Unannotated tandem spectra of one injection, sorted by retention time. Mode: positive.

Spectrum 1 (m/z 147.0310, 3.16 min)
56.050,31 64.928,140 72.081,41 79.976,37 84.081,34
84.960,383 86.097,36 86.956,45 86.964,44 88.953,373
97.007,57 100.076,35 102.971,56 110.060,37 120.981,36
122.019,158 123.023,61 123.964,713 124.015,999 128.071,37
142.025,143 147.030,39

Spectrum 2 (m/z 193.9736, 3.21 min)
58.066,274 59.073,11 89.060,11 107.049,45 135.044,999

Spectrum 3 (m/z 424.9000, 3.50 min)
90.977,999 96.107,27 140.879,30 158.964,40 220.934,608
288.921,345 409.658,32

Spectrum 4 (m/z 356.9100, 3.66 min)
53.899,11 90.977,999 109.909,15 158.964,31 220.935,572
220.955,25 238.949,18 281.703,16 288.922,152

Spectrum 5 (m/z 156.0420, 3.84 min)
56.050,37 56.965,164 58.066,29 72.937,485 74.097,60
74.931,38 84.960,142 90.948,201 97.991,34 109.075,29
113.964,999 114.055,44 114.966,51 115.964,124 116.002,30
120.981,29 130.063,49 131.974,495 137.042,35 137.942,30
143.997,30 156.042,529

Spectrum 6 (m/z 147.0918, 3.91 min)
64.927,110 72.081,50 84.081,40 84.960,398 86.097,34
88.953,407 97.008,44 100.041,28 100.076,34 102.970,60
105.954,51 106.963,69 122.019,51 123.964,816 124.015,999
130.086,37 142.026,151 147.091,604

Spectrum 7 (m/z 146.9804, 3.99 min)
64.928,126 72.081,36 81.034,30 84.081,55 84.960,378
86.096,47 86.956,44 88.953,235 97.008,38 100.112,48
102.970,120 105.070,36 105.954,56 106.963,36 120.981,37
122.019,138 123.023,35 123.964,846 124.015,999 125.986,30
132.068,54 142.025,107

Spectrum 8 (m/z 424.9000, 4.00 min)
63.031,18 77.872,19 90.977,999 149.977,23 158.964,34
220.913,29 220.935,628 221.958,21 288.921,316

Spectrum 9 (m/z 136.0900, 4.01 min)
80.050,92 84.960,131 91.054,256 95.060,161 96.068,99
107.049,89 108.044,91 109.076,162 118.065,116 119.060,71
136.087,999

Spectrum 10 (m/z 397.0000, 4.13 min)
55.954,37 67.043,38 68.024,43 90.977,51 169.063,81
180.032,180 204.033,999 206.048,181 220.028,951 220.934,47
235.750,50 242.093,44 260.928,53 267.993,666 397.005,361

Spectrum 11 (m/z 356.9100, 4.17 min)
90.977,999 91.927,16 133.965,12 158.964,18 176.836,11
220.024,14 220.935,601 287.263,13 288.921,205

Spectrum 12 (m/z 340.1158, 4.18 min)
55.909,49 61.937,58 64.978,56 69.919,63 73.923,51
80.948,261 90.977,149 195.929,56 217.907,60 253.732,70
296.126,490 340.116,999

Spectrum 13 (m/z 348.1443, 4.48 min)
82.945,244 90.977,51 110.101,34 113.060,220 218.118,70
246.111,45 274.109,68 276.122,49 292.116,62 348.145,999

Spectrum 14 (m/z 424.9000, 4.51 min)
90.977,999 91.926,18 130.132,12 140.092,13 158.964,23
220.935,647 288.922,353

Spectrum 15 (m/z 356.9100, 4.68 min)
90.977,999 91.927,12 158.965,17 220.935,610 288.921,192

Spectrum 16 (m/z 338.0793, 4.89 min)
140.068,24 171.138,19 320.089,133 331.986,15 338.079,999

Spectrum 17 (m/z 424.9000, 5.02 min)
58.020,11 65.010,12 72.906,12 77.993,11 90.977,999
158.964,21 220.935,675 221.938,19 288.921,344 361.084,13

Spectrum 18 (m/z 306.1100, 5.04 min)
73.065,44 87.001,29 90.977,477 107.967,133 109.854,33
109.862,29 306.109,999

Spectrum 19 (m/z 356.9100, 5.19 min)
90.977,999 158.964,18 220.935,619 221.938,14 288.922,215

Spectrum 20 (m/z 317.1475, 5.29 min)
213.110,12 214.114,17 268.097,109 269.100,226 270.103,999
271.105,207 286.107,65 287.110,132 288.113,570 289.115,115

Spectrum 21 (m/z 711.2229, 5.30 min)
298.074,25 316.085,158 328.085,27 334.096,55 346.097,23
360.076,21 370.060,57 388.071,19 398.091,999 399.094,92
416.102,293 417.105,27 439.117,12

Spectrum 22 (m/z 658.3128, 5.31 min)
268.097,999 269.100,83 286.107,499 287.110,41 314.138,447
315.141,46

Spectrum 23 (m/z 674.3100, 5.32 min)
268.097,999 269.100,124 286.107,554 287.110,70 314.138,467
315.141,67

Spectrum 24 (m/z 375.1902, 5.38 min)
90.977,108 94.077,14 268.097,999 268.944,13 269.100,77
286.107,435 287.110,26 314.138,97 334.105,70

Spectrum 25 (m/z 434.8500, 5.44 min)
90.977,999 140.013,42 220.935,681 288.921,232 379.916,46

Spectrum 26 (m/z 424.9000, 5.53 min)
90.977,999 158.964,21 220.935,698 288.921,397 321.809,10

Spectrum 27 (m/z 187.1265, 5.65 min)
55.935,42 76.933,54 83.086,86 84.960,257 88.022,473
105.935,51 116.952,435 117.960,244 118.967,580 119.975,999
123.946,68 126.055,48 128.951,54 134.962,354 135.970,74
141.984,81 147.092,45 163.002,65 163.941,175 163.965,236
181.950,68 187.123,820

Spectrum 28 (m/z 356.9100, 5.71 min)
90.977,999 158.964,37 220.935,569 288.921,208

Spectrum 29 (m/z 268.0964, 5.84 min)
80.947,33 88.887,36 90.977,581 158.963,161 190.033,35
212.107,190 268.096,999

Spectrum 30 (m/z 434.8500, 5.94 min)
61.917,36 69.894,37 90.977,999 113.933,34 220.935,716
242.770,39 288.921,225 341.813,37

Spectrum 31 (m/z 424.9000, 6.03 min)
90.977,999 158.964,36 220.935,661 221.938,13 288.922,352
357.148,19

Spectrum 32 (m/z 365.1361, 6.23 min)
56.979,11 68.926,15 90.977,110 105.932,17 241.961,18
365.136,999

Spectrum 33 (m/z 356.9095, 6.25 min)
90.977,999 158.964,26 220.935,582 288.922,200 289.926,11

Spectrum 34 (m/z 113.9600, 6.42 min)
68.050,83 69.070,13 70.065,18 71.029,999 71.941,16
72.081,35 72.937,285 79.054,16 80.035,231 86.071,19
90.001,110 90.948,128 91.001,112 95.060,14 96.081,41
97.065,14 99.006,65 100.006,49 100.024,37 104.082,13
108.958,16 113.964,16

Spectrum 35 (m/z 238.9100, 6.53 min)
55.451,56 56.673,51 61.095,49 75.260,47 76.495,47
89.060,522 90.977,999 111.484,52 128.464,55 133.086,102

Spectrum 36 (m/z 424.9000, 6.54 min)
57.923,11 90.977,999 158.965,39 220.935,651 221.940,11
288.922,339 358.318,11

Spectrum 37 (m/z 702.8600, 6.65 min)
59.905,33 85.030,35 89.060,58 90.977,526 158.964,556
172.134,49 216.274,36 226.952,999 273.131,40 362.926,158
443.804,43

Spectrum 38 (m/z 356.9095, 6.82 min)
90.977,999 158.964,16 220.935,558 288.922,203

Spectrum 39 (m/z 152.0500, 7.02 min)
58.066,81 59.073,143 78.999,27 87.004,98 88.004,999
89.002,216 97.010,650 98.007,123 100.014,172 100.024,57
109.019,59 110.060,27 111.020,165 112.018,25 113.964,27
115.964,260 117.959,25 128.019,51 133.975,122 135.970,27
138.980,110 152.047,525

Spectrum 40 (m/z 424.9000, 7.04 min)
63.934,11 90.977,999 117.955,13 158.965,15 195.838,13
220.935,632 252.234,14 288.921,297 372.436,14 377.794,16

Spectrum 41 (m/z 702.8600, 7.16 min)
90.977,592 133.086,49 158.964,826 226.951,999 362.926,107

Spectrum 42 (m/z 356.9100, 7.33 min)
90.977,999 158.964,15 189.068,16 212.219,18 212.246,13
220.935,529 239.889,13 288.922,193

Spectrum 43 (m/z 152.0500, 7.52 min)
58.066,52 59.073,87 78.999,89 87.004,55 88.004,999
89.002,203 97.010,712 98.007,105 100.014,199 106.015,35
109.019,16 111.020,201 112.018,18 115.964,247 116.972,47
117.960,35 128.019,31 133.975,138 135.970,13 138.980,100
140.975,26 152.047,294

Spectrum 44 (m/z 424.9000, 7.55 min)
65.950,25 90.977,999 121.043,32 126.959,46 126.969,33
220.935,627 228.791,35 240.115,30 265.761,40 288.922,389
407.138,38

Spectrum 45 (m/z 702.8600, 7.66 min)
77.889,33 89.060,38 90.977,494 158.964,556 226.952,999
262.918,52 362.927,82 574.637,42 643.723,45 691.857,44

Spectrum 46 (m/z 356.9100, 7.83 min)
69.060,43 90.977,999 202.160,50 220.935,483 288.921,219

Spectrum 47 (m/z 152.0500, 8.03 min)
58.066,73 59.074,91 78.999,23 79.997,11 87.004,15
88.004,999 89.002,153 97.010,669 98.007,186 100.014,145
106.015,21 109.019,56 111.020,211 112.018,19 113.964,15
115.964,198 116.972,14 117.959,46 133.975,170 135.970,19
138.981,89 152.048,337

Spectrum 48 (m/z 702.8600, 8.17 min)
90.977,511 111.876,34 128.002,46 131.144,47 158.964,581
191.895,43 226.952,999 362.927,148 395.456,44 513.886,49
521.352,49 590.002,46 598.092,45 632.402,46

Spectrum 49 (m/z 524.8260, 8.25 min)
103.041,45 184.889,999 246.274,61 252.876,770 320.863,416

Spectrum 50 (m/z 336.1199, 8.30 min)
63.936,41 73.047,46 90.977,492 116.001,52 158.964,216
180.927,46 200.863,60 226.952,85 336.121,999

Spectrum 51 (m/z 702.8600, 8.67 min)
84.116,35 90.977,368 158.964,572 226.952,999 292.197,42
362.926,134

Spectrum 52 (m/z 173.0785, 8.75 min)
57.037,38 72.081,68 86.096,108 130.039,123 130.061,109
170.020,50 173.078,999

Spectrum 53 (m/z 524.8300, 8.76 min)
142.081,59 150.956,74 158.059,66 184.889,999 246.728,59
252.876,740 315.835,77 320.864,300

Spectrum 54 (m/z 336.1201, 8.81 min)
90.977,653 158.964,280 187.900,43 200.864,53 206.039,43
226.952,80 325.912,49 336.120,999

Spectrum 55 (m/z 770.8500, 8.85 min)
82.116,36 90.977,465 94.860,39 102.994,40 110.848,42
116.910,44 146.106,45 158.964,457 186.040,40 199.092,46
226.952,999 270.234,42 270.974,43 350.997,42 362.926,88
384.870,53 605.852,53

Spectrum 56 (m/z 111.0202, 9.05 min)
66.080,31 67.014,30 69.045,37 70.065,175 83.061,36
87.004,51 88.004,999 89.002,151 92.041,36 97.010,761
98.007,70

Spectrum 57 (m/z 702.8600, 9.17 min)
53.966,30 90.977,512 158.964,554 161.879,39 226.952,999
255.734,38 362.928,96 404.653,42

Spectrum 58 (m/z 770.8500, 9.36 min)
82.043,49 90.977,302 158.964,376 180.007,41 226.952,999
362.925,83

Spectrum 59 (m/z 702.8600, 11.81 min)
90.977,503 158.964,543 226.952,999 227.955,20 294.938,28
362.926,132 430.913,30

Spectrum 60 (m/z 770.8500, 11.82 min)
90.977,450 158.964,578 226.952,999 227.955,19 294.938,31
362.927,144 430.913,54

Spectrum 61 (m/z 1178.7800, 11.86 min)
73.936,62 90.977,317 104.068,65 158.964,321 226.951,999

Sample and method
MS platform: Q Exactive
Preparation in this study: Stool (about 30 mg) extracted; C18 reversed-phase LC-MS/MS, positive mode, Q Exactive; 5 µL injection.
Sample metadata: run type: standard; method: C18 reversed-phase, positive mode, Q Exactive; material: standard mix
Dataset: SEED - Hyperbaric
